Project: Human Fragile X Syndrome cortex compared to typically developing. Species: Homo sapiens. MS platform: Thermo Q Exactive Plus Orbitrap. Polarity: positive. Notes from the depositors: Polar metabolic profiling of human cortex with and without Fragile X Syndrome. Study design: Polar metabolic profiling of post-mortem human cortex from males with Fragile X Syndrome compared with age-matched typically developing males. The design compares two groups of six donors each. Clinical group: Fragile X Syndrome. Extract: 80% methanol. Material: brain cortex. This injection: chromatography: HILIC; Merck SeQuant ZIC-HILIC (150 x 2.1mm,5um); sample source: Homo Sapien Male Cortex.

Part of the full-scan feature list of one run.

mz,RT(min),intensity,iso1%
216.158,14.85,3.6e4,-
933.887,14.87,4.3e4,-
775.919,14.87,4.0e4,-
176.961,14.87,3.9e4,-
161.133,14.87,3.2e4,-
169.086,14.90,3.7e4,-
98.072,14.90,3.1e4,-
85.051,14.90,2.8e4,-
275.208,14.92,1.6e5,-
698.562,14.94,7.1e4,-
100.040,14.94,3.0e4,-
288.955,14.97,3.6e4,-
272.186,15.02,4.0e4,-
144.066,15.02,3.4e4,-
159.075,15.04,5.2e4,-
186.185,15.04,3.3e4,-
140.107,15.04,3.3e4,-
97.065,15.07,4.4e4,-
249.185,15.07,3.9e4,-
129.070,15.07,3.4e4,-
166.046,15.07,3.2e4,-
222.112,15.09,4.4e4,-
155.107,15.09,3.8e4,-
101.108,15.09,3.8e4,-
182.928,15.09,3.2e4,-
124.112,15.09,3.1e4,-
106.087,15.11,4.4e4,-
73.077,15.11,3.2e4,-
149.096,15.11,3.0e4,-
212.105,15.14,4.5e4,-
884.734,15.16,4.5e4,-
136.076,15.16,3.3e4,-
158.083,15.19,8.5e4,-
153.091,15.19,4.3e4,-
203.053,15.19,4.2e4,-
137.025,15.19,4.0e4,-
127.123,15.19,3.7e4,-
142.159,15.19,3.2e4,-
138.055,15.19,3.0e4,-
109.076,15.21,5.3e4,-
155.118,15.21,3.4e4,-
319.234,15.24,5.3e4,-
85.051,15.24,4.0e4,-
365.207,15.24,3.9e4,-
143.154,15.24,3.8e4,-
242.175,15.26,4.1e4,-
101.071,15.26,3.4e4,-
293.934,15.28,2.9e4,-
212.106,15.31,4.7e4,-
156.050,15.31,4.4e4,-
123.117,15.33,4.1e4,-
144.102,15.33,4.0e4,-
201.112,15.33,3.5e4,-
238.167,15.33,3.5e4,-
313.176,15.36,4.7e4,-
173.081,15.36,3.9e4,-
118.091,15.38,5.3e4,-
138.091,15.38,3.5e4,-
158.118,15.38,3.1e4,-
141.102,15.41,3.8e4,-
180.102,15.41,3.5e4,-
137.025,15.43,3.4e4,-
129.066,15.43,3.2e4,-
115.964,15.46,3.9e4,-
174.149,15.46,3.4e4,-
164.067,15.46,3.1e4,-
73.077,15.48,3.3e4,-
151.075,15.48,3.0e4,-
164.115,15.53,3.2e4,-
777.623,15.55,4.4e4,-
101.071,15.55,3.5e4,-
257.968,15.55,3.2e4,-
202.108,15.55,3.2e4,-
452.880,15.60,3.4e4,-
129.070,15.60,2.6e4,-
202.922,15.63,5.0e4,-
884.629,15.65,4.8e4,-
99.056,15.65,4.1e4,-
167.154,15.65,3.5e4,-
251.070,15.65,3.3e4,-
154.948,15.67,3.9e4,-
88.079,15.67,3.4e4,-
158.083,15.70,1.2e5,-
137.107,15.70,5.0e4,-
208.133,15.70,4.1e4,-
73.077,15.70,3.7e4,-
215.094,15.70,3.3e4,-
180.067,15.72,3.4e4,-
154.086,15.75,4.4e4,-
722.616,15.75,4.2e4,-
155.118,15.75,3.3e4,-
223.096,15.75,3.1e4,-
118.083,15.77,5.0e4,-
122.097,15.77,3.3e4,-
182.009,15.80,3.7e4,-
169.086,15.82,3.3e4,-
146.154,15.82,3.0e4,-
193.095,15.85,5.1e4,-
256.984,15.87,3.6e4,-
168.069,15.89,1.4e5,-
129.048,15.89,7.4e4,-
174.149,15.89,3.6e4,-
168.138,15.92,3.5e4,-
181.031,15.92,3.0e4,-
118.091,15.94,4.7e4,-
251.070,15.94,3.9e4,-
143.154,15.94,3.8e4,-
722.476,15.97,5.6e4,-
167.154,15.97,4.7e4,-
933.776,15.99,8.2e4,-
157.097,15.99,3.5e4,-
141.102,16.02,3.9e4,-
383.217,16.02,3.7e4,-
151.075,16.02,3.6e4,-
220.133,16.02,3.4e4,-
208.133,16.02,3.0e4,-
171.142,16.02,2.6e4,-
121.966,16.04,6.2e4,-
158.118,16.04,4.4e4,-
166.123,16.04,3.7e4,-
181.122,16.04,3.1e4,-
158.083,16.06,7.0e4,-
93.070,16.06,3.3e4,-
85.051,16.06,3.1e4,-
137.025,16.06,3.1e4,-
182.191,16.09,3.4e4,-
99.056,16.09,3.2e4,-
140.107,16.11,3.4e4,-
180.067,16.21,3.9e4,-
148.061,16.24,4.5e4,-
136.076,16.24,3.4e4,-
171.157,16.24,3.2e4,-
170.093,16.24,3.0e4,-
201.112,16.26,3.9e4,-
225.196,16.28,3.5e4,-
161.132,16.28,3.4e4,-
213.139,16.28,3.3e4,-
174.149,16.31,3.2e4,-
167.154,16.31,3.0e4,-
229.236,16.36,2.9e4,-
